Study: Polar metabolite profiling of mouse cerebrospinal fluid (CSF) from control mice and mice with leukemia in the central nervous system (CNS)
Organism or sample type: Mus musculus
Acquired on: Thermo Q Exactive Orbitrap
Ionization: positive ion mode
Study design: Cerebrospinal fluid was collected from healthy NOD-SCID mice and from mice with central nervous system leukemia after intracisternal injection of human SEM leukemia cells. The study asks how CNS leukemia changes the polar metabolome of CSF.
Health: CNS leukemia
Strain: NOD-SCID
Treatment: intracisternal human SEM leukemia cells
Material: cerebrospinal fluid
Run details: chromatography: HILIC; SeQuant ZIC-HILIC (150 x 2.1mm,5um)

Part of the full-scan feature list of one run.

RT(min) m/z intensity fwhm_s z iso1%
9.92 282.117 2.3e6 21 1 12
9.92 110.071 2.2e6 14 - -
9.92 223.118 1.9e6 14 - -
9.92 194.066 1.1e6 27 - -
9.92 224.102 1.1e6 14 - -
9.92 318.081 1.1e6 26 - -
9.92 250.154 1.0e6 26 - -
9.92 164.055 8.4e5 16 - -
9.92 262.050 7.6e5 18 - -
9.92 232.092 4.5e5 16 - -
9.92 145.170 4.4e5 115 - -
9.92 317.047 3.9e5 19 - -
9.92 172.116 3.2e5 68 - -
9.92 157.074 3.0e5 6 - -
9.92 364.086 2.2e5 11 - -
9.95 143.154 2.0e6 482 1 12
9.95 364.123 1.3e6 41 - -
9.95 312.091 1.2e6 16 - -
9.95 652.052 9.7e5 27 1 33
9.95 218.113 5.3e5 22 - -
9.95 242.126 4.5e5 14 - -
9.95 405.100 4.5e5 40 - -
9.95 198.123 3.2e5 68 - -
9.95 156.149 3.2e5 73 - -
9.95 184.065 2.8e5 8 - -
9.95 100.039 2.5e5 48 - -
9.98 329.060 2.4e6 19 1 14
9.98 544.010 1.4e6 18 1 30
9.98 315.081 3.6e5 35 - -
9.98 245.065 3.5e5 29 - -
9.98 331.112 3.5e5 59 - -
9.98 190.082 3.1e5 29 - -
9.98 256.029 2.8e5 10 - -
9.98 346.075 2.5e5 18 - -
9.98 270.060 2.3e5 11 - -
9.98 273.071 2.3e5 14 - -
9.98 140.070 2.2e5 14 - -
10.00 459.073 9.9e5 18 - -
10.00 234.076 7.7e5 19 - -
10.00 407.029 4.2e5 10 - -
